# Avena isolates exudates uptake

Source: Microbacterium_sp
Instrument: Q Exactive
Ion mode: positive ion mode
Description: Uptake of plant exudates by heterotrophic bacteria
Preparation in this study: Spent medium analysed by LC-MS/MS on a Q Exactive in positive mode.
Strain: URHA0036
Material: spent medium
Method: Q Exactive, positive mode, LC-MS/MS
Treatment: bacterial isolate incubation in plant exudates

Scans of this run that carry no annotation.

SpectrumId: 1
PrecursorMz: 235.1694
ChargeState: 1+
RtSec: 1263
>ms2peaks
66.0221; 2 | 88.0027; 2 | 128.9543; 13 | 144.9937; 4 | 179.1076; 11 | 181.1992; 2
235.1700; 100

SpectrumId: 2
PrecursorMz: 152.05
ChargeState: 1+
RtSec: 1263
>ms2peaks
50.9146; 1 | 58.0662; 14 | 59.0740; 18 | 134.0605; 1 | 145.8204; 1 | 152.0478; 100

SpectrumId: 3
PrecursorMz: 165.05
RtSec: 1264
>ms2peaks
60.0525; 3 | 62.9828; 18 | 87.8669; 3 | 119.0196; 34 | 137.0302; 5 | 137.0466; 4
142.0355; 100 | 143.0369; 5 | 160.0461; 22

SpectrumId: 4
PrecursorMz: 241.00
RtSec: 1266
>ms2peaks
58.0805; 8 | 213.9937; 100 | 223.9779; 72 | 232.0040; 97

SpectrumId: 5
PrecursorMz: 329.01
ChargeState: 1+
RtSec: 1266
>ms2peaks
98.9850; 100 | 174.9929; 32 | 176.9904; 18 | 251.0017; 4 | 252.9985; 10

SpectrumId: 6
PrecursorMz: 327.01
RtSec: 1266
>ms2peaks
98.9851; 100 | 174.9930; 60 | 251.0013; 24 | 327.0099; 4

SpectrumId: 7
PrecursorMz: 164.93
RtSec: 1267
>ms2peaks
62.9829; 14 | 101.0093; 5 | 102.0554; 3 | 119.0198; 28 | 124.0249; 5 | 137.0301; 6
142.0356; 83 | 160.0461; 16 | 164.9309; 100

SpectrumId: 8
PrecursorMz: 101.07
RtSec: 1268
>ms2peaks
55.0553; 22 | 56.0508; 4 | 58.0662; 4 | 59.0615; 100 | 60.0455; 4 | 74.0611; 5
74.0976; 12 | 83.0866; 27 | 84.0899; 4 | 101.0719; 4

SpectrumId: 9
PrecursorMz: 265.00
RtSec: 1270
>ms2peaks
223.9778; 43 | 241.9884; 100 | 256.0041; 32

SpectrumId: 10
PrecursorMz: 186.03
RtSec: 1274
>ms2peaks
83.0866; 8 | 88.0224; 100 | 128.9540; 4 | 163.0189; 74 | 169.8634; 3 | 181.0293; 67

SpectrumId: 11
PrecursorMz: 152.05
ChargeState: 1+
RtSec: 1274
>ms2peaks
58.0663; 14 | 59.0741; 20 | 152.0479; 100

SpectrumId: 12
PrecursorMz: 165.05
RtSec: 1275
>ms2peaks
62.9828; 13 | 119.0197; 25 | 137.0299; 6 | 142.0355; 100 | 160.0460; 7

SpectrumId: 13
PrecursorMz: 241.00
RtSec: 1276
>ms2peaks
213.9930; 100 | 223.9768; 44 | 232.0041; 59

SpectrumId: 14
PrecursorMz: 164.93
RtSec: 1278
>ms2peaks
62.9828; 16 | 71.9438; 4 | 112.8683; 3 | 119.0193; 27 | 124.0246; 3 | 137.0304; 5
142.0355; 83 | 143.0371; 4 | 160.0461; 17 | 164.9308; 100

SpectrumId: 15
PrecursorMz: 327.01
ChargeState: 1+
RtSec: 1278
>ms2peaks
98.9850; 100 | 174.9928; 46 | 251.0010; 20

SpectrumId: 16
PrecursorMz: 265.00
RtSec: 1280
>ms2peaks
223.9776; 38 | 241.9883; 100 | 256.0038; 28

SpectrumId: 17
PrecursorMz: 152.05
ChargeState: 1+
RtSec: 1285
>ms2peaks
58.0662; 12 | 59.0741; 17 | 89.0607; 1 | 97.0909; 1 | 114.8846; 1 | 139.9916; 1
152.0479; 100

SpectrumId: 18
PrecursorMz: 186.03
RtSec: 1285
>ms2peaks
83.0866; 18 | 88.0225; 100 | 105.0483; 4 | 118.0682; 3 | 130.9396; 5 | 139.0179; 4
163.0187; 83 | 181.0292; 73

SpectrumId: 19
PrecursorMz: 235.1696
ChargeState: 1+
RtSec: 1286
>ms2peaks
57.0711; 4 | 128.9540; 17 | 144.9942; 4 | 179.1083; 10 | 235.1699; 100

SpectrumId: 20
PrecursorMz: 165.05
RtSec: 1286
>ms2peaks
62.9828; 16 | 91.8972; 3 | 119.0197; 28 | 120.0203; 4 | 124.0249; 4 | 132.1525; 4
137.0297; 4 | 142.0354; 100 | 143.0365; 6 | 153.0046; 3 | 154.1177; 3 | 160.0462; 22

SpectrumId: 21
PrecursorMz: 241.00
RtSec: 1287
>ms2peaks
60.0457; 7 | 96.9838; 7 | 175.9855; 10 | 213.9928; 100 | 223.9775; 76 | 225.8954; 7
232.0040; 70

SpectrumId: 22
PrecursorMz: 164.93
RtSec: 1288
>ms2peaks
62.9828; 18 | 107.0500; 3 | 119.0194; 33 | 124.0253; 4 | 137.0294; 5 | 142.0355; 75
160.0468; 7 | 164.9310; 100

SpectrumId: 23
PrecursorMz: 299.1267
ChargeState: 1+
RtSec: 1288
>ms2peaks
57.0714; 4 | 80.1145; 3 | 130.9390; 43 | 139.0447; 4 | 153.0137; 4 | 187.0016; 100
243.0648; 17 | 246.8027; 4 | 278.7637; 5

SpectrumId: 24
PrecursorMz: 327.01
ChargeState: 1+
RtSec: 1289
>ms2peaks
98.9850; 100 | 174.9929; 56 | 251.0009; 18

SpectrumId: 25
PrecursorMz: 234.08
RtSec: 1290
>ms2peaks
78.0493; 6 | 86.8907; 5 | 88.0230; 7 | 112.0739; 12 | 128.9542; 45 | 144.9935; 72
205.1243; 8 | 234.0768; 100

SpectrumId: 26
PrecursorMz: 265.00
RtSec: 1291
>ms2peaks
223.9777; 45 | 241.9883; 100 | 256.0039; 32

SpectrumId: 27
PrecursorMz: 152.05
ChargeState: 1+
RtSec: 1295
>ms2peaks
58.0662; 13 | 59.0740; 18 | 74.9781; 1 | 88.1068; 24 | 89.0604; 1 | 89.1102; 2
117.8509; 1 | 134.0601; 1 | 134.1119; 13 | 135.1151; 1 | 152.0478; 100

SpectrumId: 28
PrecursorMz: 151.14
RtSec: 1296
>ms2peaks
58.0662; 15 | 59.0741; 20 | 87.1006; 5 | 88.1068; 100 | 134.1118; 63 | 151.1383; 14

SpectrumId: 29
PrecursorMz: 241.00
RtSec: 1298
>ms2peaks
98.9992; 6 | 212.8891; 9 | 213.9935; 100 | 223.9785; 50 | 232.0032; 51

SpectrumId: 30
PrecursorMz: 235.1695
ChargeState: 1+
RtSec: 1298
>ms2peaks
62.9826; 2 | 70.9122; 2 | 78.9014; 2 | 80.9092; 2 | 90.0179; 2 | 128.9539; 19
144.9938; 10 | 179.1073; 9 | 195.1028; 3 | 235.1702; 100
